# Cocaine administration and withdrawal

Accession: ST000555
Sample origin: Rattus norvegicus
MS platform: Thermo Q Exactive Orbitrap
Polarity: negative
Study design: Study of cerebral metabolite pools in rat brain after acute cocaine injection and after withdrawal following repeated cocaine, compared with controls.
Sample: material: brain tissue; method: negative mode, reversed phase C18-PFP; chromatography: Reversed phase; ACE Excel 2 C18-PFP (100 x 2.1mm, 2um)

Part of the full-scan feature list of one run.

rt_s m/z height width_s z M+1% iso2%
144 269.1 4.8e4 2 1 18 11
144 801.6 4.5e4 2 1 34 -
146 224.0 7.2e4 2 - - -
146 231.1 9.0e4 2 1 14 5
154 309.1 5.3e4 2 1 19 8
156 414.1 2.7e5 4 1 23 4
158 751.1 5.3e4 3 1 21 6
158 389.2 3.3e5 2 1 18 9
158 755.1 4.9e4 2 1 25 -
159 225.2 4.9e4 23 - - -
163 422.1 6.0e4 8 1 25 -
163 446.2 8.6e4 2 1 23 9
164 414.1 3.6e5 2 1 23 4
164 814.9 9.7e4 2 1 52 11
164 187.0 1.1e5 2 1 8 8
165 400.2 5.2e5 2 1 22 4
165 800.9 1.4e5 2 1 40 16
166 823.2 4.4e4 2 1 44 -
170 739.1 1.3e5 2 1 27 -
171 206.0 4.1e4 2 1 14 -
173 421.1 7.3e4 2 - - -
173 336.1 4.3e4 2 1 18 14
173 822.9 4.0e4 4 1 62 -
173 198.1 4.3e6 2 1 10 -
173 200.0 1.3e6 2 1 12 1
173 398.9 6.3e5 2 1 25 20
173 419.1 1.4e5 2 1 30 -
173 821.0 1.2e5 2 1 37 -
173 818.9 7.6e4 2 1 57 -
173 618.2 4.9e4 2 1 51 -
173 620.2 4.6e4 3 1 63 -
173 823.1 4.4e4 4 1 56 -
174 396.9 1.0e6 2 1 28 -
174 471.1 1.2e5 2 1 28 10
174 736.0 1.1e5 2 1 26 -
174 443.9 4.6e4 1 - - -
175 537.1 7.9e4 2 1 32 17
175 605.9 1.2e5 2 1 41 -
175 898.1 6.1e4 2 1 57 -
175 607.9 5.6e4 2 1 36 4
175 371.1 5.5e4 3 1 21 -
175 491.0 5.4e4 2 1 31 -
175 783.3 5.2e4 3 1 48 -
176 360.1 4.8e5 4 1 20 -
176 245.1 2.9e5 3 1 15 3
176 362.1 1.8e5 4 1 15 3
176 723.0 1.5e5 4 1 34 27
176 720.9 2.8e5 4 1 42 -
177 743.2 4.3e4 4 1 38 -
177 888.7 6.8e4 2 1 32 3
179 735.9 7.8e4 2 1 46 -
179 750.9 2.5e5 2 1 39 17
180 255.1 6.7e5 2 1 15 2
180 375.2 5.0e4 2 1 25 -
181 350.1 4.1e4 2 1 19 10
184 265.1 4.8e5 2 1 14 6
184 530.9 8.3e4 2 1 37 15
184 970.2 1.1e5 2 - - -
185 970.7 7.2e4 2 1 19 9
185 293.1 1.6e5 2 1 14 7
187 242.0 8.3e5 2 1 12 -
187 244.0 7.7e5 2 1 9 1
187 486.8 2.7e5 2 1 24 -
187 488.7 1.6e5 2 1 16 4
187 484.8 1.4e5 2 - - -
187 226.0 1.1e5 2 1 20 -
187 486.1 1.0e5 3 - - -
187 509.0 7.8e4 2 1 30 -
187 619.4 4.8e4 3 1 36 16
187 228.1 4.8e4 2 1 26 -
187 507.0 4.5e4 2 1 30 -
188 528.3 1.1e5 2 1 25 5
196 337.1 9.2e4 2 1 22 -
207 952.2 8.2e4 3 1 41 6
207 596.5 4.0e4 4 - - -
208 895.1 3.1e5 2 1 30 6
208 951.9 5.1e4 3 1 65 -
208 850.6 8.0e4 2 1 39 6
209 329.3 6.4e4 2 1 23 -
212 849.5 6.5e4 2 - - -
212 723.3 6.0e4 2 1 7 -
213 774.2 6.4e4 2 1 13 -
213 255.2 4.8e4 2 1 21 -
215 747.9 6.1e4 3 - - -
216 748.3 4.0e4 4 - - -
216 798.8 1.1e5 2 1 5 -
216 451.4 9.9e4 2 1 24 7
216 513.1 8.1e4 2 1 37 10
216 638.9 5.7e4 2 - - -
222 933.6 4.8e4 4 - - -
224 881.7 6.9e4 2 - - -
225 257.2 4.1e4 2 1 17 5
227 973.9 4.5e4 2 1 40 -
228 830.9 5.2e4 3 - - -
229 869.5 7.7e4 3 1 47 14
229 614.9 4.0e4 2 - - -
229 457.2 5.7e4 2 1 24 10
230 665.7 6.9e4 2 - - -
234 795.7 6.7e4 2 - - -
235 597.0 8.8e4 3 - - -
235 796.2 6.3e4 3 - - -
235 863.7 4.6e4 3 1 21 -
236 647.8 9.2e4 3 1 8 -
237 680.3 5.2e4 2 1 8 -
238 838.1 4.6e4 3 - - -
244 158.2 2.5e6 2 1 8 1
245 157.2 3.9e5 3 - - -
245 156.2 6.0e4 3 - - -
247 487.3 8.8e5 2 1 26 6
247 243.3 2.6e5 2 1 4 -
247 509.3 1.1e5 3 1 27 7
247 975.4 7.7e4 2 1 61 28
247 997.5 6.1e4 2 1 53 19
248 444.3 5.1e4 2 1 24 -
248 283.2 1.7e5 2 1 22 5
249 410.3 3.9e4 2 1 30 11
250 444.3 1.3e5 2 1 23 -
253 446.3 4.0e4 2 1 28 -
256 804.3 8.5e4 3 - - -
264 285.3 4.1e5 2 1 20 3
264 142.1 4.0e4 2 - - -
268 309.2 8.9e4 2 1 20 -
268 444.2 7.1e4 2 1 25 9
268 471.3 6.8e4 2 1 28 -
271 471.3 1.0e5 2 1 26 6
271 493.3 4.1e4 2 1 29 -
272 333.2 1.8e5 2 1 24 4
273 341.2 4.2e4 2 1 17 -
276 157.1 5.7e4 2 - - -
277 335.2 1.0e5 2 1 18 6
278 239.2 4.3e4 2 1 15 -
279 293.1 5.2e5 2 1 20 3
279 376.9 5.0e4 3 1 26 10
280 311.3 8.1e5 2 1 21 3
280 333.2 8.1e4 2 1 22 -
280 155.1 6.4e4 2 - - -
281 243.2 3.0e5 2 1 14 2
281 305.1 6.9e4 2 1 27 -
283 335.2 5.5e4 2 1 22 -
284 357.1 4.2e4 2 1 19 -
284 422.3 6.4e4 2 1 27 -
289 380.0 1.2e5 2 1 29 -
289 382.0 7.5e4 2 1 25 18
289 422.3 1.2e5 2 1 29 14
292 999.8 4.6e4 2 - - -
292 313.3 3.5e5 2 1 20 3
292 277.2 8.2e4 2 1 19 -
293 361.3 6.6e4 2 1 27 -
293 455.4 4.3e4 2 1 32 -
293 397.2 3.9e4 2 1 31 -
294 190.2 6.0e6 2 1 11 1
294 189.4 1.6e6 2 - - -
294 241.2 4.0e5 3 - - -
294 188.4 2.0e5 2 - - -
294 215.2 5.2e4 2 1 8 -
296 242.2 6.8e4 3 1 25 -
296 171.1 4.8e4 2 1 13 -
296 297.2 4.5e4 2 1 17 17
297 422.3 1.2e5 2 1 26 12
299 514.4 1.3e5 2 1 31 8
299 497.3 4.1e4 3 1 40 -
300 422.3 5.4e4 2 1 38 -
300 241.2 2.9e5 2 1 15 -
300 243.2 1.9e5 2 1 16 -
301 407.3 6.9e5 2 1 27 5
301 837.5 9.4e4 1 1 47 21
301 491.0 9.4e4 2 1 30 11
301 815.4 5.7e4 1 1 47 16
301 267.2 5.3e4 2 - - -
302 223.2 6.9e4 2 1 14 -
302 279.2 5.6e4 2 1 28 -
303 243.2 1.1e6 2 1 14 2
304 316.1 4.1e4 2 - - -
304 221.1 1.5e6 2 1 15 -
304 269.2 2.9e5 5 1 17 -
305 277.1 5.7e5 2 1 18 -
305 255.2 1.2e5 2 1 20 -
305 197.2 1.1e5 2 1 15 -
305 327.3 9.1e4 2 1 25 -
305 317.3 8.3e4 2 - - -
306 249.2 2.4e5 2 1 17 -
308 241.2 1.7e5 2 1 15 -
308 681.3 4.2e4 2 1 40 -
308 271.3 4.7e5 3 1 17 4
308 317.1 2.3e5 2 1 22 -
308 659.4 9.8e4 2 - - -
308 635.3 5.7e5 2 1 29 8
308 295.2 2.1e5 3 1 20 -
308 657.3 1.9e5 2 1 27 -
309 267.2 7.6e4 2 1 28 -
310 223.2 1.9e6 2 1 13 -
310 391.4 7.6e4 3 1 31 -
310 247.2 8.9e6 2 1 16 2
310 211.2 2.1e5 2 1 17 -
310 292.9 1.2e5 2 1 16 -
310 199.2 9.9e5 2 1 15 1
311 661.3 4.8e5 2 1 31 9
311 683.3 1.8e5 2 1 21 10
311 285.3 4.1e4 2 - - -
312 397.2 9.0e4 2 - - -
